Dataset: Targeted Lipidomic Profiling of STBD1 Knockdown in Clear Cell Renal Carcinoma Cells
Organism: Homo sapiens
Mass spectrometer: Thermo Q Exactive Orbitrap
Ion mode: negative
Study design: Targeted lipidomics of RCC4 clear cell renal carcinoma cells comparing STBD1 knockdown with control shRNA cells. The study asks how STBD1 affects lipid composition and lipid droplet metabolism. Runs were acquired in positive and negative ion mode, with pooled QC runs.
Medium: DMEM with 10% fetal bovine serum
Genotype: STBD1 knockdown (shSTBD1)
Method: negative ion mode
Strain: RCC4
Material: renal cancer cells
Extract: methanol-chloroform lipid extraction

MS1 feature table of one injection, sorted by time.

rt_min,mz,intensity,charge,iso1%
12.43,712.5259,1.1e5,1,50
12.43,746.5926,6.0e4,-,-
12.43,674.5868,4.3e4,-,-
12.43,684.6176,4.1e4,1,65
12.43,1139.7519,2.3e4,-,-
12.43,254.9170,1.9e4,-,-
12.43,205.9880,1.7e4,-,-
12.43,704.8151,1.5e4,-,-
12.46,936.6766,1.5e5,1,55
12.46,885.6790,7.7e4,1,46
12.46,1006.7421,6.2e4,-,-
12.46,1004.6624,3.9e4,-,-
12.46,714.8446,3.3e4,-,-
12.46,432.8656,3.3e4,-,-
12.46,782.8318,2.2e4,-,-
12.46,265.8510,1.6e4,-,-
12.48,812.6186,1.1e5,1,46
12.48,766.5665,4.8e4,-,-
12.48,717.5507,3.3e4,-,-
12.48,860.8484,1.5e4,-,-
12.48,325.8626,1.5e4,-,-
12.51,978.6478,1.2e5,1,58
12.51,1112.7445,1.1e5,1,60
12.51,1034.7284,6.1e4,-,-
12.51,684.5886,4.1e4,-,-
12.51,537.9015,2.4e4,-,-
12.51,1096.5275,2.2e4,-,-
12.51,459.8846,2.1e4,-,-
12.51,265.9509,1.8e4,-,-
12.51,786.8438,1.7e4,-,-
12.51,708.8277,1.6e4,-,-
12.51,435.8945,1.5e4,-,-
12.54,956.6512,2.1e5,1,62
12.54,824.5797,1.8e5,1,48
12.54,942.6864,1.1e5,1,60
12.54,796.6677,9.9e4,1,41
12.54,878.5923,7.9e4,1,51
12.54,892.5668,7.5e4,1,64
12.54,730.5761,7.3e4,1,53
12.54,876.5932,6.2e4,-,-
12.54,960.5536,4.6e4,1,75
12.54,891.6912,4.5e4,-,-
12.54,672.5705,4.2e4,-,-
12.54,807.6016,4.2e4,-,-
12.54,814.5518,3.3e4,-,-
12.54,1028.5391,2.6e4,-,-
12.54,950.5244,1.9e4,-,-
12.54,227.0924,1.7e4,-,-
12.54,323.9095,1.5e4,-,-
12.56,704.6213,1.2e5,1,46
12.56,694.5918,1.0e5,-,-
12.56,786.6023,7.4e4,1,59
12.56,947.7717,7.3e4,1,73
12.56,721.6112,5.3e4,-,-
12.56,714.6258,4.0e4,-,-
12.56,818.5962,3.1e4,-,-
12.56,882.5379,2.9e4,1,58
12.56,802.6122,2.5e4,-,-
12.56,896.6755,2.1e4,-,-
12.56,841.5706,1.9e4,-,-
12.56,699.5901,1.8e4,-,-
12.56,854.5898,1.6e4,-,-
12.56,962.6855,1.6e4,-,-
12.59,1132.7180,1.6e5,1,76
12.59,1144.6875,1.5e5,1,59
12.59,850.7845,1.1e5,1,49
12.59,1290.6905,1.1e5,1,70
12.59,1212.6759,8.3e4,1,72
12.59,1103.7159,7.7e4,1,65
12.59,1170.6848,7.0e4,-,-
12.59,1052.6624,5.4e4,-,-
12.59,1358.6795,4.4e4,-,-
12.59,1071.6539,3.9e4,1,71
12.59,1239.6798,3.5e4,-,-
12.59,421.2270,3.4e4,-,-
12.59,1191.7819,3.4e4,1,68
12.59,493.2425,2.5e4,-,-
12.59,1165.7667,2.4e4,-,-
12.59,1093.6890,2.3e4,-,-
12.59,1067.6723,2.2e4,-,-
12.59,367.9070,2.1e4,-,-
12.59,377.2730,2.0e4,-,-
12.62,668.5762,1.6e5,-,-
12.62,643.5335,1.0e5,-,-
12.62,1208.8259,4.3e4,-,-
12.62,846.6213,2.8e4,-,-
12.62,1275.6145,2.4e4,-,-
12.62,471.3331,2.3e4,-,-
12.62,210.9493,2.2e4,-,-
12.65,669.5492,5.7e4,-,-
12.65,898.6545,4.7e4,-,-
12.65,850.5957,2.2e4,-,-
12.65,867.7148,1.6e4,-,-
12.67,1250.7971,1.3e5,1,72
12.67,1172.7804,9.3e4,1,62
12.67,708.6146,2.9e4,-,-
12.67,708.8278,1.5e4,-,-
12.70,826.5948,9.7e4,1,47
12.70,684.5475,9.4e4,-,-
12.70,732.5917,5.3e4,1,47
12.70,439.8889,4.0e4,-,-
12.70,507.8760,2.8e4,-,-
12.70,940.6252,2.4e4,1,51
12.70,1031.6018,2.3e4,-,-
12.70,962.5676,2.3e4,-,-
12.70,900.6534,2.2e4,-,-
12.70,930.5971,2.0e4,-,-
12.70,443.8659,1.8e4,-,-
12.70,757.4170,1.8e4,-,-
12.70,753.5312,1.6e4,-,-
12.73,782.6080,1.3e5,1,53
12.73,885.7080,9.2e4,1,54
12.73,675.5172,5.1e4,1,59
12.73,894.5809,4.7e4,1,51
12.73,371.9012,3.0e4,-,-
12.73,225.8970,2.9e4,-,-
12.73,285.9087,1.7e4,-,-
12.73,1020.5689,1.5e4,-,-
12.73,704.8154,1.5e4,-,-
12.75,231.9174,2.1e4,-,-
12.75,231.8710,1.7e4,-,-
12.78,710.5632,6.5e4,-,-
12.78,862.6554,5.6e4,1,56
12.78,229.8740,4.3e4,-,-
12.78,737.5762,3.4e4,-,-
12.78,942.6236,3.2e4,-,-
12.78,1057.6364,2.6e4,-,-
12.78,1267.6159,2.2e4,-,-
12.78,989.6472,2.2e4,-,-
12.78,1189.5993,2.1e4,-,-
12.78,876.6826,2.1e4,-,-
12.78,325.8624,2.0e4,-,-
12.78,1365.9745,1.9e4,-,-
12.78,964.6162,1.7e4,-,-
12.78,265.8511,1.7e4,-,-
12.78,1056.6265,1.6e4,-,-
12.78,241.9463,1.5e4,-,-
12.81,670.5922,2.1e5,1,49
12.81,870.7046,2.0e5,1,59
12.81,1063.6537,1.0e5,1,59
12.81,889.6739,9.9e4,-,-
12.81,697.6108,7.2e4,-,-
12.81,1131.6406,6.4e4,1,57
12.81,219.8452,6.1e4,-,-
12.81,982.6742,5.6e4,-,-
12.81,701.5331,5.5e4,1,55
12.81,799.6711,5.1e4,1,60
12.81,1199.6290,4.4e4,1,72
12.81,918.6548,3.5e4,1,74
12.81,851.6645,3.5e4,1,37
12.81,964.7014,2.7e4,-,-
12.81,1121.6112,2.7e4,1,55
12.81,306.9379,2.2e4,-,-
12.81,1257.5864,1.9e4,-,-
12.81,217.8653,1.7e4,-,-
12.81,892.6799,1.7e4,-,-
12.81,934.6496,1.7e4,-,-
12.81,255.1967,1.7e4,-,-
12.81,1193.6082,1.5e4,-,-
12.84,823.7664,1.5e5,1,47
12.84,940.7014,5.7e4,-,-
12.84,938.6910,4.9e4,1,59
12.84,1053.6247,4.3e4,1,47
12.84,1050.6617,3.6e4,-,-
12.84,215.8682,2.9e4,-,-
12.84,243.9529,2.5e4,-,-
12.84,255.8223,2.3e4,-,-
12.84,275.8799,1.9e4,-,-
12.84,205.8393,1.7e4,-,-
12.84,279.8568,1.6e4,-,-
12.86,257.8193,2.1e4,-,-
12.86,1268.6197,1.6e4,-,-
12.86,904.6574,1.5e4,-,-
12.86,207.8365,1.5e4,-,-
12.89,888.6704,1.8e5,-,-
12.89,912.6766,1.2e5,-,-
12.89,1046.7727,7.7e4,-,-
12.89,784.6223,5.8e4,-,-
12.89,958.6650,3.5e4,-,-
12.92,754.6568,7.6e4,-,-
12.92,1083.7637,6.9e4,1,76
12.92,1057.7479,4.6e4,-,-
12.92,772.4830,3.6e4,-,-
12.94,781.5085,2.0e5,-,-
12.94,791.5371,1.8e5,1,72
12.94,731.6295,1.6e5,-,-
12.94,718.6159,1.5e5,-,-
12.94,1156.7324,1.2e5,-,-
12.94,804.6050,9.9e4,-,-
12.94,736.6455,8.6e4,-,-
12.94,720.6155,7.2e4,-,-
12.94,724.8731,6.0e4,-,-
12.94,254.9168,5.0e4,-,-
12.94,254.9265,3.0e4,-,-
12.97,732.6330,1.2e5,-,-
12.97,962.6085,9.6e4,1,71
12.97,743.6307,8.9e4,-,-
12.97,899.6965,8.4e4,1,68
12.97,1018.6787,7.2e4,-,-
12.97,760.6637,6.7e4,-,-
